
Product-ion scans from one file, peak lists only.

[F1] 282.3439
136.1614=100
164.9674=49

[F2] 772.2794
145.0504=19
163.0611=100
325.1146=37
343.1253=21

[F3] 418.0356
83.0131=6
193.0078=8
203.0289=12
209.0025=13
231.0236=16
233.0375=2
237.0000=38
247.0179=14
248.9942=3
249.0336=38
259.0180=21
264.9931=6
275.0127=24
277.0286=53
287.0120=4
292.9844=9
293.0211=72
303.0083=32
305.0230=9
321.0194=100
331.0023=9
349.0138=40
358.9974=10
377.0098=60

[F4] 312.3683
153.0777=5
163.0660=17
180.0941=100
180.2038=6

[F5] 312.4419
153.0777=5
163.0660=17
180.0941=100
180.2038=6

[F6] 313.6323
153.0777=5
163.0660=17
180.0941=100
180.2038=6

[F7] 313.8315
153.0777=5
163.0660=17
180.0941=100
180.2038=6

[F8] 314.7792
153.0777=5
163.0660=17
180.0941=100
180.2038=6

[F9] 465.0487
319.0380=100

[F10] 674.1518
234.0073=35
383.0515=5
461.1785=100
497.0788=3
525.0573=6
545.1270=6

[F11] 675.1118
234.0073=36
293.0198=7
335.0298=3
366.0493=100
383.0515=6
497.0788=3
525.0573=6
543.0666=2
545.1270=6
673.0949=3

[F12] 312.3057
153.0777=5
163.0660=17
180.0941=100
180.2038=6

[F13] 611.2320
472.0191=100
479.1888=81
488.0154=23
490.0309=19

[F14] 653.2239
479.1888=100
611.2331=31

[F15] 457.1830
55.0539=3
69.0699=3
72.0811=40
74.0239=5
185.1661=80
213.1601=17
222.0984=100
248.2267=4
248.9886=16
304.0838=5
378.2063=15
421.1622=79

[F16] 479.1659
83.0499=15
248.9886=3
267.0065=4
334.0931=100
408.1668=47
421.1622=14
479.1646=3

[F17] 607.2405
268.0840=2
364.0120=2
422.1494=2
439.1730=16
441.0099=2
457.1834=17
475.1955=64
607.2396=100

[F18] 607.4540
268.0840=4
422.1494=3
441.0099=3
457.1834=26
475.1955=100
607.4519=2

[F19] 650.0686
439.1730=100
589.2252=20
635.2316=29

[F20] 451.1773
109.0291=5
124.0403=18
211.0610=4
266.1038=11
285.0153=1
292.1391=1
345.1420=1
351.1202=13
390.1548=3
451.1755=100

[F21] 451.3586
109.0291=28
124.0403=100
167.0350=15
184.0620=45
211.0610=20
266.1038=63
292.1391=3
345.1420=5

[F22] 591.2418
589.2252=100
591.2410=53

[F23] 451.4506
109.0291=28
124.0403=100
167.0350=15
184.0620=45
266.1038=63
345.1420=5

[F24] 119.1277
92.0251=100

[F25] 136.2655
92.0251=100

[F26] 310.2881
102.0918=100
136.1231=43
136.1813=45
189.9818=42
250.0007=16

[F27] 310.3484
102.0918=3
136.0655=100

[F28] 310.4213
102.0918=3
136.0655=100

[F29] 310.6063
102.0918=3
136.0655=100

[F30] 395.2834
238.1077=9
250.1098=35
252.0739=11
328.1042=4
337.1401=10
349.1767=3
377.1728=100

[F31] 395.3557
250.1098=35
252.0739=11
319.1307=22
328.1042=4
337.1401=10
349.1767=3
377.1728=100

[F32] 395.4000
193.0592=9
203.9727=5
250.1098=100
250.2428=2
252.0739=31
318.0048=2
319.1307=63
326.9247=2
328.1042=10
337.1401=27
349.1767=10
377.3365=3
384.1176=4
395.3949=3

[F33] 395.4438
238.1077=9
250.1098=35
252.0739=11
328.1042=4
337.1401=10
349.1767=3
377.1728=100

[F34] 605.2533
531.2523=36
587.2425=100

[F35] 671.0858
289.9961=24
345.1303=64
396.1683=100
402.1772=41
499.0861=27
538.2770=31
631.0829=16
671.0842=24

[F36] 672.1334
289.9961=12
303.0055=56
345.1303=31
402.1772=20
423.0433=13
499.0861=13
672.1323=100

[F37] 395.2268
203.9727=5
250.1098=100
250.2428=2
252.0739=31
318.0048=2
319.1307=63
326.9247=2
328.1042=10
337.1401=27
349.1767=10
377.3365=3
384.1176=4

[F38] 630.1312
288.0162=4
328.1054=4
345.1303=6
402.1772=4
571.2155=22
577.2252=100

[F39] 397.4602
167.0349=2
238.1077=9
239.0097=4
324.1097=7
359.1616=10
377.1728=100

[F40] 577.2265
288.0162=4
571.2155=22
577.2252=100
